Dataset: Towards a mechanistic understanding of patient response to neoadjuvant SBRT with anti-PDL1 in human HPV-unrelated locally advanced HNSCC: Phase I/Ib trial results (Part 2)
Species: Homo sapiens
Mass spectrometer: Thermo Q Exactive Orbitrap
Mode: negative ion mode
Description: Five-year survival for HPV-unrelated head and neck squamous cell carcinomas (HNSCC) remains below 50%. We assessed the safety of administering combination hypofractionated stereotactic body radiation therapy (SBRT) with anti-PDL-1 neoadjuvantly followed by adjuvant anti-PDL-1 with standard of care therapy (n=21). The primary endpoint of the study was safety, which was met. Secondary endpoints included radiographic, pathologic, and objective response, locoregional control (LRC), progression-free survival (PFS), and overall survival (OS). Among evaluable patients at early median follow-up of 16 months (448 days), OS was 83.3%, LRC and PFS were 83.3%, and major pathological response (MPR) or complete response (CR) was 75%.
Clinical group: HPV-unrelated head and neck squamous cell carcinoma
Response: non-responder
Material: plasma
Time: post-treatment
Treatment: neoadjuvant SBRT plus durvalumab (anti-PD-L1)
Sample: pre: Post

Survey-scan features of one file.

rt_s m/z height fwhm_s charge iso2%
248 156.997 1.1e4 3 - -
248 230.104 1.0e4 6 - -
248 155.946 1.0e4 28 - -
248 110.969 8.5e3 6 - -
248 130.086 8.5e3 3 - -
248 130.956 7.9e3 7 - -
248 178.072 7.7e3 5 - -
248 161.035 7.3e3 6 - -
248 134.035 1.9e5 25 1 7
248 148.050 1.9e5 17 1 -
248 144.922 6.3e4 19 - -
248 160.051 4.5e4 18 - -
248 178.061 3.8e4 22 - -
248 231.937 3.4e4 14 - -
248 238.834 3.3e4 14 - -
248 152.938 2.8e4 14 - -
248 180.972 1.9e4 9 - -
248 184.915 1.7e4 15 - -
248 108.044 1.6e4 27 - -
248 172.051 1.3e4 14 - -
248 190.061 1.2e4 17 - -
248 154.935 1.0e4 12 - -
248 142.061 9.8e3 12 - -
248 199.133 8.6e3 7 - -
249 169.061 2.1e4 19 - -
249 114.988 1.1e4 9 - -
249 123.038 1.1e4 10 - -
249 232.084 1.1e4 13 - -
249 203.057 1.1e4 18 - -
249 200.910 8.0e3 4 - -
249 94.028 4.5e4 24 - -
249 83.032 3.4e4 28 - -
249 191.056 2.1e4 19 - -
249 153.066 1.6e4 22 - -
249 112.050 1.3e4 20 - -
249 118.950 1.1e4 18 - -
249 142.982 1.0e4 16 - -
249 128.979 9.9e3 9 - -
249 97.028 9.3e3 20 - -
249 218.068 7.4e3 5 - -
250 164.045 5.6e4 17 - -
250 111.055 3.0e4 24 - -
250 113.988 3.0e4 14 - -
250 84.019 2.7e4 22 - -
250 194.939 1.8e4 13 - -
250 85.039 1.8e4 14 - -
250 137.054 1.5e4 20 - -
250 158.035 1.4e4 21 - -
250 209.067 8.8e3 15 - -
250 173.957 2.7e4 26 - -
250 193.072 2.7e4 17 - -
250 174.946 2.5e4 34 - -
250 164.010 1.7e4 27 - -
250 94.924 1.6e4 20 - -
250 167.045 1.3e4 18 - -
250 108.027 1.2e4 12 - -
250 181.072 1.1e4 17 - -
250 299.958 1.0e4 5 - -
250 153.041 7.4e3 5 - -
251 166.061 4.4e4 18 - -
251 96.976 4.0e4 25 - -
251 110.043 3.8e4 22 - -
251 104.952 2.6e4 10 - -
251 240.945 2.5e4 16 - -
251 122.974 1.4e4 7 - -
251 188.887 1.2e4 23 - -
251 141.985 1.2e4 17 - -
251 194.056 1.2e4 28 - -
251 98.043 1.2e4 19 - -
251 221.067 7.5e3 4 - -
251 121.039 1.1e5 19 - -
251 167.056 1.3e4 16 - -
252 200.903 7.2e3 4 - -
252 128.070 7.2e3 11 - -
252 294.812 6.7e3 5 - -
253 218.963 1.4e4 28 - -
253 156.943 7.0e3 10 - -
254 132.922 6.6e4 37 - -
254 130.050 1.2e4 10 - -
254 256.865 9.9e3 22 - -
254 96.983 9.2e3 18 - -
254 147.019 8.3e3 31 - -
254 210.926 6.5e3 8 - -
254 101.932 6.3e3 4 - -
254 169.051 6.2e3 3 - -
254 130.956 9.5e3 12 - -
254 134.046 9.3e3 8 - -
254 173.056 7.4e3 3 - -
254 126.038 7.0e3 10 - -
255 159.939 6.7e3 17 - -
255 182.056 1.5e4 22 - -
255 122.043 7.2e3 7 - -
256 402.995 1.2e4 30 - -
256 125.928 7.0e3 13 - -
256 118.028 6.5e3 6 - -
257 136.897 1.3e4 3 - -
257 131.045 8.8e3 9 - -
257 442.017 7.1e3 6 - -
257 111.038 6.4e3 9 - -
257 93.020 5.5e3 5 - -
258 117.019 1.0e4 7 - -
258 213.185 6.8e3 14 - -
258 482.960 7.4e3 10 - -
259 98.011 7.4e3 16 - -
259 106.003 6.1e3 3 - -
259 143.035 9.1e3 16 - -
259 299.958 6.7e3 6 - -
259 189.041 6.4e3 6 - -
260 96.976 2.6e4 5 - -
260 116.070 7.1e3 23 - -
260 272.860 6.5e3 4 - -
260 125.059 6.0e3 5 - -
260 140.070 5.3e3 6 - -
261 133.922 7.1e3 33 - -
261 148.014 5.5e3 10 - -
261 96.976 2.3e4 27 - -
261 177.859 9.1e3 13 - -
261 131.045 9.1e3 16 - -
261 174.860 7.0e3 26 - -
261 100.924 6.8e3 27 - -
261 150.001 6.6e3 5 - -
261 145.061 6.0e3 3 - -
261 134.046 5.7e3 8 - -
261 166.025 5.2e3 7 - -
261 130.058 5.2e3 6 - -
262 115.002 7.8e3 5 - -
263 338.988 9.5e3 21 - -
263 200.858 7.5e3 7 - -
263 171.040 7.0e3 14 - -
263 145.024 6.8e3 10 - -
263 133.059 4.8e3 5 - -
263 126.864 4.7e3 4 - -
264 294.831 8.9e3 22 - -
264 154.927 4.6e3 3 - -
264 111.038 5.9e3 6 - -
264 178.962 5.4e3 12 - -
266 92.013 5.6e3 5 - -
266 125.928 5.2e3 3 - -
266 173.056 5.1e3 5 - -
266 133.013 5.7e3 9 - -
267 93.019 5.4e3 9 - -
267 105.959 5.5e3 6 - -
267 242.825 5.5e3 6 - -
267 176.935 5.2e3 4 - -
267 206.871 4.6e3 9 - -
267 164.082 4.1e3 6 - -
267 119.034 4.1e3 6 - -
268 115.002 7.2e3 5 - -
268 83.012 5.3e3 7 - -
268 163.966 4.6e3 5 - -
268 76.957 4.6e3 9 - -
268 234.983 4.9e3 2 - -
268 482.960 4.7e3 2 - -
268 109.022 4.1e3 6 - -
269 264.836 5.4e3 9 - -
269 134.046 5.2e3 4 - -
269 214.949 6.0e3 21 - -
269 156.954 4.5e3 2 - -
270 86.006 6.4e3 5 - -
270 92.013 4.8e3 3 - -
270 200.858 6.3e3 13 - -
271 112.026 5.8e3 9 - -
271 107.037 5.2e3 20 - -
271 128.009 5.1e3 9 - -
271 76.011 4.5e3 6 - -
271 83.049 4.1e3 5 - -
271 129.017 9.2e3 6 - -
272 131.035 1.8e4 8 - -
272 143.035 6.6e3 10 - -
272 93.000 5.2e3 8 - -
272 133.059 4.8e3 12 - -
272 105.959 4.7e3 3 - -
273 129.018 1.0e4 6 - -
273 190.954 6.6e3 7 - -
273 139.039 6.3e3 17 - -
273 145.061 5.9e3 12 - -
273 125.928 5.8e3 23 - -
273 130.058 5.7e3 12 - -
274 83.995 4.4e3 5 - -
274 134.024 4.3e3 4 - -
274 192.077 6.0e3 11 - -
274 184.985 5.4e3 7 - -
274 133.013 5.2e3 17 - -
274 150.001 4.9e3 9 - -
274 156.954 4.6e3 6 - -
274 256.846 4.1e3 4 - -
275 178.902 6.6e3 31 - -
275 165.077 6.4e3 28 - -
275 180.972 6.2e3 4 - -
275 234.983 6.0e3 7 - -
275 163.966 5.4e3 5 - -
275 106.003 5.3e3 5 - -
275 119.034 5.1e3 9 - -
275 243.909 4.7e3 9 - -
275 170.081 4.2e3 8 - -
275 248.978 6.2e3 14 - -
275 130.956 4.5e3 8 - -
276 124.058 5.3e3 22 - -
276 113.925 4.7e3 19 - -
276 83.012 4.4e3 7 - -
277 142.982 6.7e3 7 - -
277 111.038 6.4e3 12 - -
277 161.937 6.0e3 18 - -
277 169.122 5.8e3 6 - -
277 202.902 5.6e3 4 - -
277 187.888 5.5e3 9 - -
277 183.933 5.4e3 13 - -
277 129.988 5.2e3 11 - -
277 210.848 5.1e3 4 - -
277 198.905 5.0e3 8 - -
277 118.950 4.6e3 4 - -
277 110.071 4.5e3 3 - -
277 163.025 5.9e3 11 - -
277 154.935 4.8e3 14 - -
277 142.995 4.4e3 9 - -
278 136.897 1.0e4 13 - -
279 153.041 6.7e3 16 - -
279 134.046 6.6e3 22 - -
279 111.044 6.5e3 34 - -
279 105.029 5.4e3 11 - -
279 160.938 5.1e3 4 - -
279 118.941 4.7e3 4 - -
279 93.000 4.5e3 3 - -
279 143.035 7.3e3 4 - -
280 76.011 5.0e3 13 - -
280 128.003 4.7e3 7 - -
281 131.035 1.5e4 4 - -
281 129.018 1.1e4 4 - -
281 203.057 5.6e3 5 - -
281 131.045 8.6e3 3 - -
281 115.002 6.1e3 8 - -
281 209.067 4.9e3 3 - -
282 109.022 4.8e3 4 - -
282 118.941 4.1e3 3 - -
284 172.141 4.5e3 7 - -
284 186.077 4.0e3 5 - -
284 131.035 1.5e4 3 - -
284 128.009 6.3e3 6 - -
284 163.050 5.7e3 12 - -
284 202.902 5.1e3 9 - -
284 118.028 4.7e3 4 - -
284 105.959 4.2e3 7 - -
285 163.025 5.3e3 4 - -
285 83.012 4.8e3 3 - -
285 194.939 4.4e3 7 - -
286 280.989 5.3e3 6 - -
286 202.987 5.2e3 6 - -
286 183.066 4.2e3 4 - -
287 129.018 9.7e3 9 - -
287 209.067 6.1e3 6 - -
287 115.002 6.0e3 3 - -
287 203.056 5.3e3 2 - -
287 180.972 4.6e3 6 - -
287 158.089 4.1e3 6 - -
287 134.023 4.6e3 9 - -
287 111.038 4.6e3 3 - -
287 163.967 4.5e3 4 - -
288 196.072 4.8e3 4 - -
288 213.149 4.6e3 11 - -
288 201.904 4.7e3 4 - -
289 145.024 4.6e3 4 - -
289 145.061 5.7e3 10 - -
289 201.077 5.0e3 4 - -
289 146.965 4.5e3 4 - -
289 142.995 4.2e3 6 - -
290 129.018 1.0e4 8 - -
290 141.019 5.6e3 5 - -
290 119.034 5.6e3 12 - -
290 150.001 5.3e3 12 - -
290 153.091 4.6e3 15 - -
290 106.016 4.3e3 9 - -
290 181.072 4.1e3 5 - -
290 163.025 5.6e3 6 - -
290 133.922 4.9e3 4 - -
290 193.926 4.5e3 6 - -
290 109.022 4.2e3 8 - -
291 115.002 6.7e3 4 - -
291 200.858 4.2e3 4 - -
293 133.998 5.1e3 9 - -
293 131.045 1.0e4 5 - -
293 173.056 6.1e3 7 - -
293 152.034 5.4e3 17 - -
293 194.939 5.3e3 6 - -
293 256.846 4.2e3 3 - -
294 140.070 5.9e3 15 - -
294 168.077 4.8e3 7 - -
294 108.008 4.6e3 6 - -
294 150.001 4.7e3 5 - -
294 156.056 4.6e3 12 - -
294 150.961 4.3e3 4 - -
295 157.024 6.1e3 7 - -
295 83.012 4.8e3 10 - -
295 203.057 4.7e3 6 - -
295 131.081 4.2e3 4 - -
295 170.081 4.1e3 6 - -
295 143.007 4.0e3 8 - -
295 161.099 3.9e3 3 - -
297 153.091 4.1e3 4 - -
299 106.003 5.2e3 4 - -
